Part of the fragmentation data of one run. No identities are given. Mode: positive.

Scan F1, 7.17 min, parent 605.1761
121.067;11, 218.998;9, 232.963;11, 261.285;9, 282.280;12, 310.296;9, 314.980;15, 346.356;11, 356.842;10, 368.237;11, 419.398;10, 502.206;9, 503.969;13, 517.217;10, 537.391;100, 538.396;37, 538.452;12, 540.388;9, 541.388;11, 548.362;10, 603.344;14, 603.414;33

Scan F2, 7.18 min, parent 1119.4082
189.940;5, 218.995;5, 232.162;5, 264.923;5, 265.964;6, 357.395;6, 369.797;5, 401.925;5, 432.529;5, 465.143;7, 471.097;6, 473.104;5, 536.615;5, 536.984;6, 537.394;100, 538.399;39, 539.396;17, 540.379;6, 589.204;5, 601.393;5, 605.328;5, 608.329;5

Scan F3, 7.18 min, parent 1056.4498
537.395;100, 538.398;87, 539.395;33, 540.397;9

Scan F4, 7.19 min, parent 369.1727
130.153;39, 145.818;69, 198.084;92, 202.988;100, 245.228;57, 281.959;92, 324.327;61

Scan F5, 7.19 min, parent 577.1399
150.938;39, 168.939;51, 170.936;78, 186.945;34, 193.915;36, 222.955;48, 240.955;100, 241.954;36, 242.951;34, 242.956;31, 282.276;42, 409.139;79, 411.140;30, 412.138;32, 519.401;41, 529.396;30, 540.864;50, 557.280;41, 574.332;45, 574.398;30, 575.062;34, 575.415;32

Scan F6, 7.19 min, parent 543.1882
136.935;41, 160.936;42, 162.937;34, 168.961;35, 192.961;31, 195.936;44, 201.039;33, 218.999;30, 220.994;37, 232.953;36, 234.963;34, 240.952;30, 250.984;38, 252.971;44, 330.119;38, 473.165;44, 509.142;41, 511.133;35, 515.132;42, 539.329;31, 540.402;100, 541.397;33

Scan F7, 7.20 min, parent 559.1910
209.980;98, 271.973;49, 277.111;82, 302.717;67, 310.874;69, 324.829;71, 329.299;82, 355.268;100, 483.949;59, 502.125;51, 503.298;88, 509.600;65, 557.336;22

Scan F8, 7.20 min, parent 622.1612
116.957;17, 166.923;14, 174.030;14, 180.929;15, 220.997;14, 224.973;15, 240.954;41, 242.956;100, 253.887;15, 292.077;18, 293.208;14, 313.064;14, 410.962;15, 411.154;14, 421.221;15, 537.397;36, 538.396;48, 542.856;18, 578.327;20, 579.145;14, 579.329;33, 580.343;21

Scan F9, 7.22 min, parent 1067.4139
151.033;9, 185.064;8, 280.917;8, 284.803;8, 305.072;7, 392.821;7, 399.193;8, 417.792;8, 477.721;8, 537.390;40, 538.399;9, 539.417;9, 551.142;8, 551.405;19, 552.429;12, 553.259;12, 553.367;100, 554.292;9, 554.370;50, 555.294;8, 555.368;27, 558.356;8

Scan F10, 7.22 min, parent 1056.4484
537.394;100, 538.396;93, 539.394;41, 540.395;11

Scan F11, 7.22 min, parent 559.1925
236.940;55, 273.955;77, 307.193;32, 311.284;41, 325.270;80, 336.741;25, 359.158;68, 402.229;52, 470.298;73, 486.202;45, 497.075;59, 513.385;77, 513.949;43, 552.086;50, 556.181;80, 556.326;43, 557.284;41, 557.430;100

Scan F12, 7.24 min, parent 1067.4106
129.992;9, 154.158;12, 156.141;11, 232.862;9, 237.017;10, 313.180;8, 328.231;12, 414.273;9, 428.449;10, 433.473;9, 537.392;13, 539.404;9, 551.383;14, 551.415;9, 552.392;9, 552.952;10, 553.255;11, 553.362;100, 554.244;8, 554.370;49, 555.280;8, 555.365;34

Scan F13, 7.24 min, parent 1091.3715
168.932;10, 218.807;8, 224.943;7, 240.958;45, 242.956;18, 243.959;7, 336.117;9, 347.245;7, 409.142;36, 410.049;7, 410.142;14, 411.147;32, 412.149;16, 462.652;8, 491.073;8, 575.425;8, 577.333;100, 578.336;74, 579.169;7, 579.330;63, 580.336;14, 581.333;8

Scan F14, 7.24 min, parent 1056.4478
537.394;100, 538.397;90, 539.396;33, 540.397;11, 541.397;2

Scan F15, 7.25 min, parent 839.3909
130.860;27, 137.133;20, 143.017;27, 233.154;21, 252.883;15, 279.085;25, 304.913;15, 305.094;21, 325.209;22, 325.269;58, 326.264;18, 345.142;23, 369.215;18, 461.202;24, 490.323;21, 507.249;20, 537.396;100, 538.399;75, 539.385;19, 540.287;14, 621.396;16, 837.551;58

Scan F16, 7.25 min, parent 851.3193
129.988;23, 143.018;63, 144.019;28, 191.173;23, 205.086;22, 225.891;22, 240.227;25, 304.322;30, 329.207;27, 333.193;20, 337.105;45, 337.241;20, 338.105;21, 340.394;36, 371.145;18, 494.143;18, 501.380;19, 537.387;100, 538.388;74, 779.544;18, 795.487;24, 848.569;24

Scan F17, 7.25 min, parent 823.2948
143.015;79, 185.894;69, 205.083;79, 226.951;90, 241.113;56, 242.927;100, 243.934;69, 273.205;81, 279.095;83, 293.879;71, 305.170;98, 369.196;67, 411.160;81, 491.011;65, 512.241;77, 539.387;65, 540.411;94, 634.297;67, 667.004;79, 737.481;58, 758.908;88, 802.147;83

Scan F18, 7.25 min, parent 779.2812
127.160;46, 181.140;34, 187.967;56, 216.935;66, 263.070;30, 263.131;41, 265.104;49, 306.893;41, 335.216;40, 351.161;57, 390.741;46, 422.325;45, 520.504;51, 526.405;40, 537.383;100, 538.392;55, 539.417;35, 568.357;44, 624.197;35, 742.272;29, 775.518;36, 777.514;29

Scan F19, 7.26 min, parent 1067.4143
206.047;7, 226.935;7, 313.173;10, 434.887;6, 458.785;7, 461.270;8, 494.793;7, 517.520;8, 531.977;8, 537.379;10, 551.411;9, 551.423;9, 552.048;8, 552.407;8, 553.153;6, 553.245;15, 553.301;6, 553.364;100, 554.256;15, 554.370;37, 555.363;18, 556.367;11

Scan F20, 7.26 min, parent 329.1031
123.929;27, 134.943;40, 144.937;32, 148.932;35, 161.974;27, 162.935;100, 164.923;42, 172.945;26, 175.026;23, 178.934;31, 179.006;18, 180.949;21, 186.942;32, 190.972;32, 204.980;15, 208.990;26, 222.980;15, 225.054;27, 240.262;32, 247.008;25, 272.022;25, 297.150;31

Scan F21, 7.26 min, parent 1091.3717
164.045;4, 240.957;29, 242.957;16, 243.956;5, 259.945;4, 313.779;4, 392.146;4, 396.153;4, 409.146;36, 409.402;4, 410.139;13, 410.145;10, 411.046;4, 411.150;12, 412.138;5, 577.330;100, 578.333;47, 579.329;56, 580.338;21, 581.336;8, 618.412;5, 620.364;4

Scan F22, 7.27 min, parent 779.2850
121.104;100, 261.111;90, 263.077;80, 263.121;67, 264.091;94, 265.179;78, 267.211;73, 269.209;57, 338.793;75, 369.203;57, 483.266;71, 526.035;67, 537.391;67, 538.381;75, 548.365;73, 579.164;88, 596.817;61, 606.610;65, 757.192;59, 776.526;67, 777.545;65, 777.602;80

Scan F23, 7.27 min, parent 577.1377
136.114;53, 168.937;46, 170.979;43, 186.948;74, 188.951;37, 222.943;58, 223.947;51, 240.960;67, 241.963;40, 242.963;100, 325.162;45, 393.239;31, 409.144;89, 410.143;42, 411.140;38, 442.017;38, 513.309;18, 522.676;27, 526.345;25, 547.345;32, 575.387;34, 575.429;80

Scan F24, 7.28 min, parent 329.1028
136.935;78, 138.936;60, 143.013;41, 146.930;56, 148.962;52, 154.967;51, 160.935;86, 162.941;100, 164.932;47, 176.946;51, 176.970;53, 180.941;64, 181.961;53, 183.944;45, 196.926;57, 204.975;47, 215.823;54, 216.986;49, 220.982;41, 222.966;44, 254.868;52, 263.022;52

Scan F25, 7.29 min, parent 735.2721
158.962;59, 164.081;66, 287.143;46, 293.177;59, 441.445;49, 446.275;75, 447.340;53, 455.229;72, 480.331;43, 537.391;100, 538.405;58, 543.316;58, 550.932;49, 562.833;59, 592.188;61, 649.457;63, 650.454;42, 674.979;41, 686.586;46, 709.119;51, 718.990;41, 731.505;45

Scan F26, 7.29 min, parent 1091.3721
240.960;30, 241.964;8, 242.952;15, 330.901;4, 409.148;31, 410.147;9, 411.147;31, 412.161;6, 412.925;5, 447.533;5, 494.860;4, 535.744;4, 538.391;7, 576.590;4, 576.829;4, 577.332;100, 578.336;52, 579.331;54, 580.337;26, 581.333;6, 620.350;5, 673.946;5

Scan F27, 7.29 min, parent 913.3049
156.140;16, 160.890;8, 226.792;9, 255.768;9, 268.022;9, 273.087;10, 287.126;20, 297.202;9, 300.136;8, 331.082;11, 361.924;8, 364.800;9, 391.788;9, 396.130;12, 399.210;100, 400.212;43, 400.260;9, 401.209;26, 402.213;11, 538.410;18, 544.383;9, 619.621;9

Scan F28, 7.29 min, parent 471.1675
172.111;100, 184.886;51, 195.059;49, 195.118;59, 210.185;61, 251.050;46, 279.265;63, 285.029;47, 288.037;66, 298.971;57, 313.272;19, 329.119;44, 361.164;46, 389.180;37, 468.566;64, 469.314;54

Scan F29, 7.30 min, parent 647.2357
100.099;51, 121.015;49, 130.158;63, 133.101;46, 145.098;48, 147.116;67, 155.007;46, 161.131;58, 197.071;49, 235.054;54, 258.301;51, 283.260;46, 289.088;51, 291.118;79, 292.115;48, 321.751;55, 347.178;100, 393.295;54, 403.244;49, 479.267;45, 487.313;46, 537.387;51

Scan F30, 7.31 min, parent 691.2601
147.056;40, 153.093;49, 162.132;37, 173.076;48, 199.100;49, 264.282;41, 311.911;43, 314.891;37, 329.119;54, 415.161;48, 419.300;48, 475.836;49, 496.677;39, 537.392;100, 538.389;59, 559.002;46, 606.410;38, 606.442;39, 619.954;38, 665.674;44, 674.991;47, 689.557;51

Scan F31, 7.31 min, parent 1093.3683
116.130;6, 212.155;5, 240.961;27, 242.957;8, 245.117;6, 317.156;6, 409.146;43, 410.143;8, 411.142;16, 412.150;12, 413.160;5, 472.192;6, 537.389;5, 576.434;5, 577.333;100, 577.582;5, 578.337;32, 578.490;5, 578.911;5, 579.332;64, 580.333;29, 581.333;5

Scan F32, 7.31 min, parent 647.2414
105.070;44, 106.969;41, 123.011;44, 133.071;47, 133.104;92, 138.016;54, 147.114;54, 172.020;42, 189.162;42, 222.969;49, 235.050;87, 291.115;56, 313.262;45, 347.172;100, 385.229;41, 391.303;89, 396.384;50, 403.237;44, 424.885;46, 441.297;66, 537.397;96, 567.300;46

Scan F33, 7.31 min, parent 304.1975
161.188;4, 212.233;100, 212.253;41, 288.115;31

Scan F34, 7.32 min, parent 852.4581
115.024;27, 123.113;26, 128.100;22, 134.995;21, 143.014;100, 144.022;32, 184.889;24, 199.963;23, 265.958;27, 266.991;23, 269.864;26, 304.305;24, 329.209;35, 340.402;25, 377.186;26, 417.248;21, 448.794;28, 515.237;22, 516.422;22, 538.391;25, 552.050;30, 849.529;23

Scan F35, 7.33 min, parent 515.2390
105.000;10, 115.021;24, 133.032;8, 143.016;100, 144.019;8, 145.013;8, 161.025;10

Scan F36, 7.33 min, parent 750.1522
147.117;12, 189.165;7, 238.064;5, 329.181;6, 331.145;10, 333.071;6, 400.396;5, 487.175;12, 507.169;7, 510.995;8, 653.319;12, 654.314;6, 691.095;6, 693.343;11, 694.352;12, 695.344;11, 696.350;10, 705.521;6, 709.380;100, 710.383;46, 711.378;55, 712.382;18

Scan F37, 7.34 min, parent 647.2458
120.075;33, 121.012;69, 130.162;57, 132.088;37, 147.119;100, 149.144;36, 155.017;37, 157.091;43, 235.055;69, 268.143;43, 282.287;34, 292.107;37, 293.113;37, 347.174;40, 348.181;51, 441.287;56, 442.272;33, 529.209;37, 537.404;50, 561.398;34, 600.886;36, 605.376;36

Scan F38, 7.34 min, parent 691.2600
147.003;62, 162.941;62, 176.119;100, 179.879;77, 180.095;80, 195.096;71, 260.941;77, 284.263;66, 300.143;61, 334.885;71, 498.191;77, 506.372;71, 537.403;61, 586.459;61, 590.742;77, 619.365;73, 651.420;79, 661.409;71, 664.432;61, 670.428;70, 687.453;61, 689.474;96

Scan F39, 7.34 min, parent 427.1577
231.956;100, 257.139;92, 263.045;33, 311.289;98, 346.149;63, 366.666;79, 407.934;31, 425.288;85

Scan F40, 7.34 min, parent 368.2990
204.907;16, 218.098;35, 240.190;46, 266.991;47, 303.185;22, 324.324;100, 326.334;26, 348.159;47, 351.991;54, 352.809;14

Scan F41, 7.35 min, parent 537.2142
106.996;21, 145.019;24, 162.987;23, 184.894;21, 198.971;20, 216.992;30, 291.286;20, 347.309;22, 357.746;21, 369.207;100, 370.208;33, 377.415;21, 377.763;20, 384.863;21, 427.248;21, 457.354;48, 464.878;22, 529.590;20, 533.614;20, 534.834;22, 534.911;21, 537.213;21

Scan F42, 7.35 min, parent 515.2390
105.001;11, 106.994;2, 115.021;30, 116.027;5, 119.018;2, 129.037;2, 133.031;7, 143.017;100, 144.020;13, 145.010;7, 161.028;16, 162.024;3, 201.166;2

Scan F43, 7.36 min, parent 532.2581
110.920;38, 115.021;31, 119.087;83, 129.111;50, 133.030;46, 133.068;36, 143.016;96, 144.020;100, 145.010;52, 161.001;31, 216.983;31, 234.985;31, 253.004;25, 264.137;24, 385.191;26, 397.217;40, 410.165;37, 453.308;25, 491.043;28, 501.239;37, 529.360;27, 530.327;27

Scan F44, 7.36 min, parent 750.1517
207.118;6, 234.997;6, 254.056;7, 278.319;6, 293.007;7, 387.203;11, 414.712;7, 550.732;6, 579.324;6, 632.410;9, 640.278;6, 655.312;6, 693.345;31, 694.357;16, 695.354;14, 696.340;15, 709.376;100, 710.075;6, 710.384;47, 711.376;63, 711.486;6, 712.380;18

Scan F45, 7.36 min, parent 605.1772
226.107;7, 232.951;6, 287.153;8, 346.171;7, 407.308;6, 455.323;8, 487.723;6, 490.020;7, 516.829;7, 518.364;9, 536.837;6, 537.392;61, 538.397;34, 539.390;13, 546.072;6, 562.891;6, 570.353;7, 573.833;7, 579.563;7, 602.311;7, 603.325;9, 603.444;100

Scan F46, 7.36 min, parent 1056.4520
537.394;100, 538.398;100, 539.396;36, 540.396;8

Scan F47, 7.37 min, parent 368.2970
111.090;95, 142.949;78, 240.814;12, 256.259;88, 299.058;100, 325.332;73, 331.336;100, 339.373;100

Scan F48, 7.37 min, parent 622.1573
137.134;31, 140.945;33, 170.936;37, 227.774;36, 240.959;53, 241.964;49, 242.957;100, 331.105;33, 368.352;37, 411.137;89, 411.167;48, 412.146;40, 413.157;34, 537.389;73, 545.408;39, 554.307;32, 570.524;35, 578.294;36, 579.340;55, 585.900;33, 612.509;35, 619.395;40

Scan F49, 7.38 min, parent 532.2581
105.000;22, 115.024;40, 116.025;21, 119.011;16, 143.018;100, 145.015;29, 161.023;19, 162.035;29, 164.214;18, 268.078;15, 289.153;19, 369.208;15, 374.415;21, 376.996;13, 385.058;18, 385.167;14, 427.005;19, 443.237;21, 460.403;13, 482.392;16, 525.265;14, 530.455;18

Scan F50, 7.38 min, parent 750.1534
303.036;6, 309.021;6, 401.185;10, 463.132;7, 488.166;8, 521.225;7, 537.400;10, 538.395;6, 631.425;6, 632.431;6, 653.308;9, 677.303;7, 693.345;26, 694.362;10, 695.336;6, 696.352;12, 709.379;100, 710.381;52, 711.379;55, 712.379;11, 713.388;7, 748.560;6

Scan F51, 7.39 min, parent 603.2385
125.057;8, 173.076;8, 199.960;8, 219.140;8, 228.140;9, 229.118;8, 255.151;10, 292.166;11, 339.845;8, 364.143;12, 369.200;8, 389.153;9, 397.204;8, 481.689;8, 482.292;9, 487.450;8, 490.522;8, 517.368;18, 537.391;100, 538.408;23, 539.378;9, 561.345;11

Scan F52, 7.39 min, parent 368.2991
121.100;45, 138.929;100, 265.302;76, 281.111;45, 285.906;84, 288.747;18, 304.243;61, 324.327;59, 354.223;29, 365.896;78

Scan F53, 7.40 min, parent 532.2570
115.022;30, 117.041;14, 117.119;13, 128.041;13, 130.083;15, 133.040;12, 133.067;17, 134.061;14, 141.139;12, 143.016;100, 144.019;17, 161.029;23, 163.033;15, 177.065;14, 235.009;14, 236.996;15, 237.143;13, 364.971;13, 372.170;13, 391.174;16, 429.249;16, 529.385;19

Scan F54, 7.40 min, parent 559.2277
117.100;70, 227.047;90, 231.904;74, 271.973;54, 283.267;68, 290.064;100, 305.042;70, 310.310;84, 317.996;78, 424.746;72, 425.078;70, 474.968;64, 483.814;68, 488.127;68, 499.475;80, 499.587;52, 506.828;52, 517.426;92, 548.683;84, 549.080;62, 557.304;92, 557.412;74

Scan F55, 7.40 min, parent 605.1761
177.092;21, 177.111;15, 178.937;15, 220.976;20, 221.130;22, 236.754;16, 283.257;14, 292.153;14, 475.289;23, 482.261;14, 499.324;14, 517.359;21, 517.394;16, 518.377;19, 537.393;100, 538.396;79, 539.334;14, 539.397;29, 542.523;14, 546.829;14, 579.337;18, 603.442;74

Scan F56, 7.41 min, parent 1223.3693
240.958;11, 242.955;13, 409.146;14, 410.154;9, 411.138;14, 412.145;7, 438.198;4, 451.669;4, 463.372;4, 537.392;8, 538.396;5, 577.333;100, 577.581;4, 578.332;25, 579.332;50, 580.334;12, 581.288;5, 581.329;4, 709.376;30, 710.375;13, 711.377;8, 712.376;5

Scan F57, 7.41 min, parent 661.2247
119.094;100, 129.091;91, 173.079;62, 284.206;67, 304.114;57, 311.310;48, 331.202;36, 375.167;43, 383.135;60, 403.828;52, 409.157;43, 439.207;45, 457.274;74, 495.259;48, 563.388;67, 615.438;66, 616.425;59, 621.397;52, 625.845;53, 628.412;67, 659.421;66, 659.485;72

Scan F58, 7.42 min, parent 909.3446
151.029;75, 182.077;55, 218.925;67, 237.155;69, 265.254;75, 279.073;67, 301.202;64, 329.112;82, 348.203;53, 357.124;71, 391.277;73, 392.076;64, 393.323;84, 399.150;91, 399.182;56, 399.220;80, 533.273;100, 537.396;93, 538.396;69, 604.506;60, 829.588;60, 907.617;53

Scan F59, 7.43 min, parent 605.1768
123.073;21, 172.825;18, 202.113;19, 223.132;18, 252.889;19, 289.129;22, 326.007;24, 353.351;22, 354.324;25, 369.209;21, 450.249;22, 491.298;18, 517.385;21, 518.273;21, 528.367;18, 535.076;30, 537.393;100, 537.473;26, 537.556;23, 538.397;98, 540.379;24, 603.428;19

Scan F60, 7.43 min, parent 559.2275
119.085;37, 287.113;22, 301.207;100, 302.205;20, 327.212;30, 329.043;24, 347.182;22, 358.838;38, 368.722;23, 421.822;32, 431.743;21, 460.737;24, 473.355;58, 474.338;33, 497.787;24, 510.325;33, 515.454;31, 517.308;23, 542.894;24, 543.381;27, 556.365;32, 557.643;30

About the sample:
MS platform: maXis
Run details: run type: standard; method: Bruker maXis qTOF, positive ESI, C18 reversed phase LC-MS/MS; material: natural product library compound MLS000563041
Title: NIH Natural Products Library
